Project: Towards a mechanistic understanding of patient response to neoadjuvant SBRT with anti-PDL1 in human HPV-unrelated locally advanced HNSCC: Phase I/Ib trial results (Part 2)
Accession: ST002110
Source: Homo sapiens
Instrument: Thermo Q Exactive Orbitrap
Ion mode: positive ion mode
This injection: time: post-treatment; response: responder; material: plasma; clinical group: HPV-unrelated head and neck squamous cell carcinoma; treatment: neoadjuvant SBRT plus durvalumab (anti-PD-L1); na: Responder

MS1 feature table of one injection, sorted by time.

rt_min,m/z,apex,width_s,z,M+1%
1.82,284.206,3.5e5,2,-,-
1.82,127.112,3.3e5,2,-,-
1.82,172.975,3.2e5,9,-,-
1.82,312.216,3.1e5,2,-,-
1.82,181.988,3.1e5,6,-,-
1.82,514.264,2.9e5,2,-,-
1.82,119.085,2.8e5,2,-,-
1.82,94.045,2.5e5,9,-,-
1.82,182.022,2.4e5,6,-,-
1.82,88.112,2.0e5,6,-,-
1.82,188.978,2.0e5,54,-,-
1.82,116.524,1.7e5,10,-,-
1.82,67.054,1.6e5,1,-,-
1.82,140.951,1.5e5,54,-,-
1.82,316.082,1.3e5,1,-,-
1.82,212.125,1.3e5,2,-,-
1.82,166.999,1.2e5,4,-,-
1.82,186.221,1.1e5,1,-,-
1.82,383.982,1.0e5,5,-,-
1.82,70.492,9.9e4,6,-,-
1.82,123.040,9.5e4,6,-,-
1.82,210.089,9.0e4,1,-,-
1.82,209.201,8.8e4,1,-,-
1.82,203.994,8.6e4,6,-,-
1.82,349.017,8.3e4,5,-,-
1.82,130.086,8.2e4,7,-,-
1.82,111.080,7.9e4,3,-,-
1.82,330.915,7.9e4,3,-,-
1.82,165.031,7.8e4,6,-,-
1.82,272.032,7.5e4,2,-,-
1.82,335.909,6.9e4,5,-,-
1.82,285.908,6.0e4,6,-,-
1.82,391.283,6.0e4,5,-,-
1.83,140.991,2.9e5,11,-,-
1.83,160.983,2.1e5,10,-,-
1.83,124.956,1.9e5,10,-,-
1.83,139.018,1.6e5,7,-,-
1.83,169.133,1.3e5,2,-,-
1.83,149.988,1.2e5,11,-,-
1.83,190.979,9.8e4,5,-,-
1.83,91.507,9.5e4,7,-,-
1.83,154.123,8.9e4,4,-,-
1.83,166.991,8.6e4,6,-,-
1.83,192.976,6.3e4,3,-,-
1.83,98.096,6.0e4,8,-,-
1.83,130.522,2.0e5,9,-,-
1.83,271.165,9.7e4,1,-,-
1.83,224.988,7.9e4,6,-,-
1.83,230.005,6.5e4,5,-,-
1.83,81.520,5.2e4,2,-,-
1.84,114.016,2.8e5,9,-,-
1.84,365.241,2.6e5,2,-,-
1.84,224.011,2.3e5,7,-,-
1.84,202.216,2.1e5,1,-,-
1.84,200.070,1.7e5,3,-,-
1.84,108.023,1.7e5,12,-,-
1.84,276.174,1.4e5,2,-,-
1.84,267.042,1.3e5,4,-,-
1.84,237.020,1.3e5,10,-,-
1.84,251.185,1.3e5,2,-,-
1.84,184.017,1.1e5,6,-,-
1.84,210.127,9.3e4,9,-,-
1.84,271.237,7.4e4,2,-,-
1.84,207.174,7.1e4,2,-,-
1.84,165.091,6.4e4,3,-,-
1.84,489.958,5.3e4,2,-,-
1.85,91.504,3.7e5,12,-,-
1.85,153.993,3.7e5,7,-,-
1.85,208.015,3.6e5,9,-,-
1.85,110.522,3.5e5,4,-,-
1.85,109.022,3.1e5,7,-,-
1.85,81.045,3.0e5,8,-,-
1.85,74.096,2.7e5,7,-,-
1.85,216.159,2.2e5,1,-,-
1.85,69.045,1.9e5,6,-,-
1.85,133.033,1.7e5,5,-,-
1.85,81.070,1.3e5,4,-,-
1.85,168.998,1.2e5,10,-,-
1.85,113.071,1.1e5,7,-,-
1.85,338.232,1.0e5,1,-,-
1.85,183.989,9.6e4,5,-,-
1.85,153.127,9.5e4,2,-,-
1.85,192.022,9.1e4,9,-,-
1.85,122.096,8.6e4,6,-,-
1.85,116.107,8.5e4,5,-,-
1.85,227.175,7.5e4,2,-,-
1.85,354.931,7.4e4,7,-,-
1.85,162.983,6.1e4,6,-,-
1.85,315.133,6.0e4,3,-,-
1.85,89.068,5.7e4,5,-,-
1.85,218.978,4.2e5,11,-,-
1.85,89.507,4.0e5,10,-,-
1.85,198.149,3.7e5,2,-,-
1.85,358.258,3.1e5,2,-,-
1.85,269.042,2.6e5,3,-,-
1.85,270.040,2.6e5,4,-,-
1.85,334.185,1.9e5,3,-,-
1.85,105.042,1.7e5,7,-,-
1.85,219.174,1.6e5,1,-,-
1.85,157.994,1.6e5,5,-,-
1.85,135.117,1.3e5,4,-,-
1.85,229.143,1.2e5,2,-,-
1.85,339.141,1.0e5,2,-,-
1.85,530.294,8.4e4,2,-,-
1.85,331.675,8.0e4,3,-,-
1.85,174.953,7.2e4,4,-,-
1.85,151.112,7.2e4,5,-,-
1.85,86.096,7.0e4,9,-,-
1.85,271.038,6.8e4,3,-,-
1.85,185.165,6.6e4,2,-,-
1.85,525.008,6.6e4,2,-,-
1.85,283.263,5.7e4,4,-,-
1.85,137.998,4.4e4,4,-,-
1.85,209.153,4.2e4,3,-,-
1.86,200.012,3.5e5,6,-,-
1.86,213.983,3.3e5,6,-,-
1.86,482.323,3.1e5,7,1,28
1.86,209.013,2.1e5,7,-,-
1.86,508.339,1.3e5,2,-,-
1.86,219.138,1.2e5,2,-,-
1.86,466.316,1.1e5,2,-,-
1.86,400.763,1.1e5,5,-,-
1.86,128.107,8.4e4,4,-,-
1.86,212.986,8.4e4,4,-,-
1.86,196.024,7.9e4,5,-,-
1.86,180.022,7.5e4,4,-,-
1.86,484.979,7.0e4,4,-,-
1.86,201.975,6.9e4,5,-,-
1.86,136.062,6.3e4,5,-,-
1.86,228.013,6.2e4,6,-,-
1.86,171.959,6.2e4,2,-,-
1.86,166.004,5.6e4,4,-,-
1.86,202.010,5.2e4,3,-,-
1.86,194.021,4.0e4,2,-,-
1.86,124.087,3.4e5,6,-,-
1.86,133.530,2.6e5,7,-,-
1.86,182.012,1.9e5,6,-,-
1.86,200.018,1.7e5,11,-,-
1.86,219.976,1.7e5,8,-,-
1.86,288.633,9.8e4,4,-,-
1.86,194.154,9.2e4,5,-,-
1.86,125.071,8.6e4,6,-,-
1.86,382.271,6.3e4,7,-,-
1.86,247.166,6.0e4,6,-,-
1.86,133.101,5.7e4,4,-,-
1.86,184.013,5.6e4,6,-,-
1.86,301.640,5.3e4,3,-,-
1.86,123.117,5.1e4,4,-,-
1.87,186.149,3.7e5,2,-,-
1.87,199.169,2.4e5,3,-,-
1.87,380.255,2.2e5,7,1,25
1.87,572.370,1.6e5,5,1,37
1.87,189.979,1.5e5,6,-,-
1.87,95.060,1.4e5,7,-,-
1.87,185.007,1.4e5,7,-,-
1.87,223.169,1.2e5,2,-,-
1.87,113.518,1.1e5,4,-,-
1.87,175.511,1.0e5,9,-,-
1.87,311.661,9.4e4,5,-,-
1.87,187.133,9.3e4,3,-,-
1.87,718.279,9.2e4,2,2,82
1.87,508.375,8.4e4,4,-,-
1.87,145.122,7.8e4,3,-,-
1.87,482.359,7.8e4,3,-,-
1.87,112.967,7.5e4,7,-,-
1.87,195.020,7.5e4,5,-,-
1.87,542.321,6.5e4,3,-,-
1.87,114.517,6.2e4,7,-,-
1.87,370.015,6.0e4,4,-,-
1.87,110.518,5.8e4,3,-,-
1.88,207.017,4.1e5,8,-,-
1.88,170.154,2.4e5,2,-,-
1.88,327.992,1.7e5,4,-,-
1.88,368.020,1.4e5,4,-,-
1.88,188.164,9.4e4,3,-,-
1.88,384.274,7.8e4,1,-,-
1.88,159.986,7.8e4,7,-,-
1.88,227.164,7.5e4,4,-,-
1.88,326.994,7.4e4,3,-,-
1.88,195.122,5.8e4,5,-,-
1.88,247.037,5.7e4,2,-,-
1.88,166.991,5.4e4,3,-,-
1.88,165.991,5.2e4,5,-,-
1.88,340.248,2.1e5,2,-,-
1.88,176.070,1.1e5,1,-,-
1.88,311.162,9.5e4,3,-,-
1.88,369.018,9.4e4,3,-,-
1.88,494.323,6.8e4,5,-,-
1.88,616.176,6.3e4,2,-,-
1.89,626.353,1.4e5,2,1,39
1.89,212.164,1.2e5,2,-,-
1.89,89.059,1.1e5,8,-,-
1.89,227.175,5.8e4,1,-,-
1.89,456.331,2.9e5,1,-,-
1.89,330.263,2.2e5,2,1,29
1.89,102.066,1.1e5,8,-,-
1.89,134.530,6.6e4,7,-,-
1.90,185.114,1.9e5,3,-,-
1.90,164.136,1.2e5,2,-,-
1.90,643.379,7.0e4,2,-,-
1.90,318.300,1.6e5,2,-,-
1.90,180.159,1.5e5,2,-,-
1.90,133.033,1.1e5,3,-,-
1.90,125.529,1.1e5,2,-,-
1.90,408.247,9.6e4,5,-,-
1.90,271.274,8.6e4,1,-,-
1.90,794.604,8.0e4,9,-,-
1.90,69.994,7.8e4,2,-,-
1.90,171.993,7.5e4,2,-,-
1.90,136.112,7.4e4,9,-,-
1.90,228.195,6.5e4,5,-,-
1.90,186.221,5.7e4,3,-,-
1.90,85.061,5.7e4,8,-,-
1.90,83.123,4.3e4,7,-,-
1.91,301.284,3.9e5,2,-,-
1.91,363.216,3.6e5,2,-,-
1.91,785.588,2.9e5,8,-,-
1.91,160.996,2.2e5,4,-,-
1.91,302.214,1.9e5,1,-,-
1.91,386.289,1.8e5,2,-,-
1.91,121.966,1.7e5,8,-,-
1.91,98.984,1.2e5,3,-,-
1.91,85.067,1.1e5,8,-,-
1.91,285.289,1.0e5,2,-,-
1.91,834.599,7.5e4,7,-,-
1.91,240.232,5.9e4,2,-,-
1.91,213.141,4.8e4,4,-,-
1.91,338.341,3.7e4,3,-,-
1.91,183.078,3.8e5,2,-,-
1.91,458.346,3.1e5,2,-,-
1.91,307.201,2.9e5,1,-,-
1.91,296.146,2.3e5,3,-,-
1.91,705.581,2.1e5,8,-,-
1.91,813.683,1.6e5,9,-,-
1.91,401.263,1.4e5,6,-,-
1.91,272.258,1.3e5,1,-,-
1.91,140.011,1.2e5,2,-,-
1.91,131.962,1.2e5,4,-,-
1.91,785.651,9.6e4,8,1,59
1.91,780.550,9.2e4,3,-,-
1.91,352.291,8.3e4,3,-,-
1.91,150.996,8.2e4,1,-,-
1.91,124.999,7.0e4,3,-,-
1.91,131.956,5.3e4,4,-,-
1.91,288.253,4.7e4,2,-,-
1.91,119.014,4.1e4,3,-,-
1.92,526.299,1.0e5,3,1,43
1.92,407.747,6.0e4,5,-,-
1.92,200.164,3.9e5,2,-,-
1.92,184.073,3.9e5,4,-,-
1.92,244.190,3.4e5,2,-,-
1.92,368.279,3.3e5,1,-,-
1.92,808.584,2.5e5,6,-,-
1.92,599.262,2.3e5,2,1,46
1.92,598.264,1.9e5,3,-,-
1.92,589.234,1.7e5,4,-,-
1.92,588.235,1.6e5,3,-,-
1.92,786.597,1.6e5,6,1,59
1.92,590.233,1.5e5,3,1,54
1.92,186.131,1.5e5,6,-,-
1.92,478.329,1.3e5,4,-,-
1.92,841.340,1.1e5,4,-,-
1.92,129.958,8.8e4,5,-,-
1.92,295.648,8.1e4,3,-,-
1.92,209.117,7.6e4,2,-,-
1.92,717.589,7.5e4,3,-,-
1.92,86.096,7.4e4,3,-,-
1.92,200.237,7.0e4,1,-,-
1.92,132.055,6.6e4,8,-,-
1.92,769.592,6.1e4,6,-,-
1.92,560.259,5.4e4,3,-,-
1.93,226.180,4.0e5,2,-,-
1.93,512.334,2.6e5,2,-,-
1.93,772.465,2.0e5,3,2,113
1.93,466.316,1.4e5,2,-,-
1.93,251.127,1.3e5,2,-,-
1.93,811.667,1.2e5,9,-,-
1.93,733.556,1.1e5,8,-,-
1.93,255.206,1.1e5,3,-,-
1.93,106.957,1.0e5,3,-,-
1.93,814.687,9.5e4,3,-,-
1.93,523.299,7.8e4,3,-,-
1.93,689.558,7.7e4,6,-,-
1.93,118.527,7.6e4,8,-,-
1.93,686.566,7.3e4,3,-,-
1.93,123.964,7.3e4,6,-,-
1.93,538.813,7.0e4,3,-,-
1.93,534.295,7.0e4,3,-,-
1.93,628.416,6.3e4,4,2,71
1.93,71.072,5.7e4,3,-,-
1.93,502.347,5.5e4,3,-,-
1.93,686.595,5.2e4,2,-,-
1.93,130.086,5.0e4,4,-,-
1.93,237.873,4.9e4,2,-,-
1.93,362.217,4.8e4,3,-,-
1.93,82.998,4.3e4,6,-,-
1.94,525.799,2.7e5,2,1,14
1.94,306.151,2.6e5,2,-,-
1.94,729.589,1.9e5,9,1,51
1.94,788.615,1.6e5,6,1,57
1.94,809.587,1.2e5,7,-,-
1.94,771.965,1.2e5,2,-,-
1.94,307.149,1.1e5,2,-,-
1.94,655.914,9.1e4,2,2,68
1.94,359.254,8.8e4,2,-,-
1.94,186.009,6.8e4,3,-,-
1.94,772.584,6.6e4,8,-,-
1.94,842.344,6.4e4,2,-,-
1.94,432.310,5.8e4,1,-,-
1.94,414.300,4.2e4,2,-,-
1.94,760.637,3.6e4,4,-,-
1.94,558.261,1.2e5,5,-,-
1.94,450.321,8.2e4,2,-,-
1.95,766.573,6.0e4,8,-,-
1.95,358.294,5.1e4,1,-,-
1.95,655.414,3.8e4,3,-,-
1.96,370.295,3.2e5,1,1,24
1.96,269.258,2.2e5,2,1,24
1.96,343.285,1.3e5,4,-,-
1.96,768.588,9.1e4,8,-,-
1.96,483.326,5.1e4,2,-,-
1.96,306.653,5.1e4,3,-,-
1.96,133.960,4.9e4,3,-,-
1.96,171.138,4.0e4,4,-,-
1.96,140.951,3.4e4,2,-,-
1.96,349.007,3.3e4,2,-,-
1.96,113.071,2.0e4,3,-,-
1.96,227.200,4.6e4,3,-,-
1.96,812.671,4.5e4,5,-,-
1.96,706.587,3.8e4,3,-,-
1.96,157.994,3.8e4,3,-,-
1.96,510.354,3.7e4,4,-,-
1.97,302.305,6.9e4,3,-,-
1.97,343.295,4.2e5,2,-,-
1.97,290.139,1.9e5,2,2,26
1.97,310.154,1.5e5,2,2,36
1.97,537.307,1.2e5,2,-,-
1.97,584.277,7.4e4,4,-,-
1.97,343.787,6.9e4,3,-,-
1.97,88.076,4.9e4,2,-,-
1.97,151.111,4.8e4,2,-,-
1.97,145.029,3.5e4,2,-,-
1.98,214.180,1.3e5,2,-,-
1.98,524.248,7.0e4,2,-,-
1.98,311.152,3.8e4,3,2,55
1.98,615.250,2.7e4,2,-,-
1.98,134.529,2.4e4,4,-,-
1.98,544.336,3.4e5,4,1,19
1.98,732.553,2.6e5,10,-,-
1.98,372.310,2.1e5,1,-,-
1.98,289.640,1.6e5,2,-,-
1.98,91.006,1.5e5,1,-,-
1.98,537.806,1.4e5,3,2,63
1.98,118.086,1.3e5,2,-,-
1.98,762.591,9.4e4,6,-,-
1.98,227.164,6.5e4,2,-,-
1.98,209.153,5.6e4,2,-,-
1.98,144.138,4.7e4,1,-,-
1.98,148.987,4.7e4,5,-,-
1.98,89.068,4.3e4,3,-,-
1.98,835.603,4.3e4,3,-,-
1.98,795.608,3.9e4,4,-,-
1.98,837.618,3.8e4,3,-,-
1.98,742.573,3.8e4,4,-,-
1.98,423.288,3.1e4,2,-,-
1.98,787.664,3.0e4,2,-,-
1.99,796.584,2.3e4,3,-,-
1.99,152.047,1.8e4,3,-,-
2.00,304.299,3.5e5,2,1,19
2.00,158.154,1.6e5,2,-,-
2.00,258.279,9.9e4,1,-,-
2.00,296.258,6.0e4,3,-,-
2.00,398.326,5.2e4,1,-,-
2.00,352.224,5.0e4,1,-,-
2.00,277.127,4.4e4,1,-,-
2.00,144.934,2.9e4,4,-,-
2.00,448.305,2.6e4,1,-,-
2.00,338.341,2.3e4,5,-,-
2.00,189.979,2.2e4,2,-,-
2.01,246.152,1.5e5,2,-,-
2.01,237.020,1.1e4,2,-,-
2.01,136.022,1.3e4,4,-,-
2.01,585.279,1.3e4,3,-,-
2.02,424.341,2.6e5,1,1,21
2.02,272.258,4.7e4,2,-,-
2.02,256.299,4.6e4,2,1,21
2.02,144.838,1.8e4,4,-,-
2.02,773.587,1.7e4,3,-,-
2.02,352.792,1.6e4,4,-,-
2.02,349.007,1.3e4,2,-,-
2.02,767.576,2.0e4,5,-,-
2.02,193.158,1.6e4,2,-,-
2.02,284.331,1.3e4,1,-,-
2.03,440.276,6.2e4,2,1,24
2.03,298.346,1.9e4,1,-,-
2.03,250.177,1.7e4,2,-,-
2.03,145.022,1.4e4,4,-,-
2.03,145.040,1.2e4,4,-,-
2.04,526.263,3.3e5,1,1,30
2.04,463.231,2.2e5,1,1,31
